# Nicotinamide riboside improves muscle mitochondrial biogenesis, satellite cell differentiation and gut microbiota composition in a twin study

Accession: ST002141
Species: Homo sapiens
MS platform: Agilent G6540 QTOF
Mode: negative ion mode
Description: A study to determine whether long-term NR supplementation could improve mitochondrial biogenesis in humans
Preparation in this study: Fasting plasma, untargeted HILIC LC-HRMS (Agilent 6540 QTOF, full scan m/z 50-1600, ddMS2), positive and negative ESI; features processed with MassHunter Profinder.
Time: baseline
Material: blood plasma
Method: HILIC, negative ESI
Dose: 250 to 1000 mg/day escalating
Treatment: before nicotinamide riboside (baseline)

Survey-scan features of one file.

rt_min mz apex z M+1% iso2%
1.92 404.998 1.0e3 - - -
1.92 665.000 1.0e3 - - -
1.92 672.999 9.4e2 - - -
1.92 727.007 8.8e2 - - -
1.92 729.000 8.7e2 - - -
1.93 384.996 1.1e3 - - -
1.93 613.004 1.1e3 - - -
1.93 586.995 1.1e3 - - -
1.93 734.996 9.0e2 - - -
1.93 304.992 9.0e2 - - -
1.94 472.999 1.2e3 - - -
1.94 398.997 1.1e3 - - -
1.94 486.997 1.1e3 - - -
1.94 444.996 9.6e2 - - -
1.94 763.002 9.3e2 - - -
1.94 498.996 9.2e2 - - -
1.94 344.992 9.0e2 - - -
1.94 582.994 8.8e2 - - -
1.94 559.003 8.6e2 - - -
1.95 516.998 1.1e3 - - -
1.95 394.991 1.1e3 - - -
1.95 757.005 9.6e2 - - -
1.95 522.995 9.5e2 - - -
1.95 510.996 9.4e2 - - -
1.95 250.993 8.4e2 - - -
1.96 378.996 1.1e3 - - -
1.96 346.995 9.3e2 - - -
1.96 1033.992 9.1e2 - - -
1.96 698.995 8.7e2 - - -
1.96 744.999 8.5e2 - - -
1.97 400.992 1.2e3 - - -
1.97 555.000 1.2e3 - - -
1.97 615.003 9.8e2 - - -
1.97 590.996 9.7e2 - - -
1.97 360.995 9.2e2 - - -
1.97 743.005 9.2e2 - - -
1.98 244.986 1.3e3 - - -
1.98 344.986 1.2e3 - - -
1.98 332.997 1.1e3 - - -
1.98 423.000 1.0e3 - - -
1.98 416.995 9.4e2 - - -
1.98 771.001 9.1e2 - - -
1.99 689.000 1.1e3 - - -
1.99 619.001 9.8e2 - - -
1.99 428.999 9.4e2 - - -
1.99 288.994 9.1e2 - - -
1.99 632.999 8.6e2 - - -
1.99 773.008 8.5e2 - - -
1.99 680.996 8.5e2 - - -
2.01 244.990 1.2e3 - - -
2.01 602.997 9.9e2 - - -
2.01 320.997 9.8e2 - - -
2.01 322.993 9.7e2 - - -
2.01 654.996 9.3e2 - - -
2.01 577.009 8.2e2 - - -
2.02 470.993 1.2e3 - - -
2.02 675.001 1.0e3 - - -
2.02 534.994 1.0e3 - - -
2.02 157.036 1.0e3 - - -
2.02 496.999 9.7e2 - - -
2.02 767.009 9.0e2 - - -
2.03 468.994 1.2e3 - - -
2.03 552.997 1.1e3 - - -
2.03 530.998 1.1e3 - - -
2.03 711.001 9.7e2 - - -
2.03 506.991 8.6e2 - - -
2.04 622.997 1.1e3 - - -
2.04 412.990 1.1e3 - - -
2.04 643.001 1.1e3 - - -
2.04 556.995 9.5e2 - - -
2.04 460.994 9.0e2 - - -
2.04 661.006 8.6e2 - - -
2.04 608.996 8.5e2 - - -
2.05 812.997 1.0e3 - - -
2.05 705.001 1.0e3 - - -
2.05 645.000 9.1e2 - - -
2.05 621.001 8.9e2 - - -
2.05 695.000 8.7e2 - - -
2.06 536.996 1.1e3 - - -
2.06 610.998 9.8e2 - - -
2.06 486.992 9.4e2 - - -
2.06 410.993 9.3e2 - - -
2.06 354.992 9.1e2 - - -
2.07 420.999 9.4e2 - - -
2.07 588.995 9.0e2 - - -
2.07 817.000 8.5e2 - - -
2.08 414.997 1.3e3 - - -
2.08 306.997 1.1e3 - - -
2.08 478.998 1.1e3 - - -
2.08 512.993 1.0e3 - - -
2.08 620.998 9.0e2 - - -
2.08 271.001 8.7e2 - - -
2.08 701.004 8.6e2 - - -
2.08 655.000 8.4e2 - - -
2.09 294.989 1.2e3 - - -
2.09 651.001 9.2e2 - - -
2.09 740.995 8.8e2 - - -
2.10 438.993 1.0e3 - - -
2.10 735.005 1.0e3 - - -
2.10 779.008 9.9e2 - - -
2.10 334.995 9.1e2 - - -
2.10 240.990 8.5e2 - - -
2.10 672.996 8.3e2 - - -
2.11 629.002 1.1e3 - - -
2.11 420.992 1.1e3 - - -
2.11 583.000 1.0e3 - - -
2.11 416.997 8.9e2 - - -
2.11 428.992 8.7e2 - - -
2.12 341.001 1.1e3 - - -
2.12 462.993 1.0e3 - - -
2.12 555.005 1.0e3 - - -
2.12 424.987 9.7e2 - - -
2.13 268.986 1.3e3 - - -
2.13 518.997 1.1e3 - - -
2.13 576.998 9.3e2 - - -
2.13 372.999 9.3e2 - - -
2.13 262.993 8.7e2 - - -
2.14 368.990 9.9e2 - - -
2.14 549.000 9.7e2 - - -
2.14 635.001 9.5e2 - - -
2.14 819.004 8.2e2 - - -
2.15 400.996 1.2e3 - - -
2.15 851.005 9.7e2 - - -
2.15 591.001 9.5e2 - - -
2.15 470.996 9.5e2 - - -
2.15 611.002 9.0e2 - - -
2.15 366.992 8.5e2 - - -
2.15 565.004 8.4e2 - - -
2.15 759.001 8.4e2 - - -
2.16 452.999 1.2e3 - - -
2.16 547.000 1.1e3 - - -
2.16 600.998 9.8e2 - - -
2.16 697.003 8.9e2 - - -
2.16 703.008 8.7e2 - - -
2.16 410.992 8.6e2 - - -
2.17 324.995 1.1e3 - - -
2.17 294.985 1.1e3 - - -
2.17 316.988 1.1e3 - - -
2.17 242.989 1.0e3 - - -
2.17 803.004 1.0e3 - - -
2.17 669.007 8.7e2 - - -
2.18 494.991 1.1e3 - - -
2.18 450.995 1.1e3 - - -
2.18 500.992 1.1e3 - - -
2.18 528.994 9.7e2 - - -
2.18 512.996 9.6e2 - - -
2.18 392.996 8.6e2 - - -
2.18 442.991 8.4e2 - - -
2.19 382.997 1.1e3 - - -
2.19 829.008 8.7e2 - - -
2.19 686.998 8.7e2 - - -
2.19 446.993 8.6e2 - - -
2.20 448.994 1.2e3 - - -
2.20 408.997 1.1e3 - - -
2.20 577.005 1.1e3 - - -
2.20 531.004 9.9e2 - - -
2.20 649.002 9.3e2 - - -
2.20 743.003 8.8e2 - - -
2.20 713.003 8.6e2 - - -
2.21 259.000 1.2e3 - - -
2.21 318.986 1.2e3 - - -
2.21 430.992 1.1e3 - - -
2.21 320.998 9.7e2 - - -
2.21 696.997 9.2e2 - - -
2.21 476.992 9.1e2 - - -
2.22 496.994 1.1e3 - - -
2.22 661.001 8.2e2 - - -
2.23 484.999 1.1e3 - - -
2.23 533.000 1.1e3 - - -
2.23 619.003 1.0e3 - - -
2.23 557.001 9.4e2 - - -
2.24 218.989 1.3e3 - - -
2.24 605.000 1.1e3 - - -
2.24 579.002 1.0e3 - - -
2.25 424.992 1.2e3 - - -
2.25 342.989 1.0e3 - - -
2.26 350.993 1.3e3 - - -
2.26 550.998 9.9e2 - - -
2.26 567.001 9.9e2 - - -
2.26 256.987 9.5e2 - - -
2.26 348.991 9.1e2 - - -
2.26 527.003 8.7e2 - - -
2.27 402.992 1.1e3 - - -
2.27 514.998 1.1e3 - - -
2.27 244.988 1.1e3 - - -
2.27 304.993 9.0e2 - - -
2.27 566.995 8.4e2 - - -
2.27 626.999 8.3e2 - - -
2.28 224.998 9.0e2 - - -
2.28 668.990 8.7e2 - - -
2.28 612.994 8.4e2 - - -
2.28 701.010 8.3e2 - - -
2.29 580.998 1.2e3 - - -
2.29 490.996 1.1e3 - - -
2.29 368.989 1.1e3 - - -
2.29 673.002 9.8e2 - - -
2.29 536.994 9.6e2 - - -
2.29 630.996 9.2e2 - - -
2.29 228.992 8.7e2 - - -
2.29 558.989 8.6e2 - - -
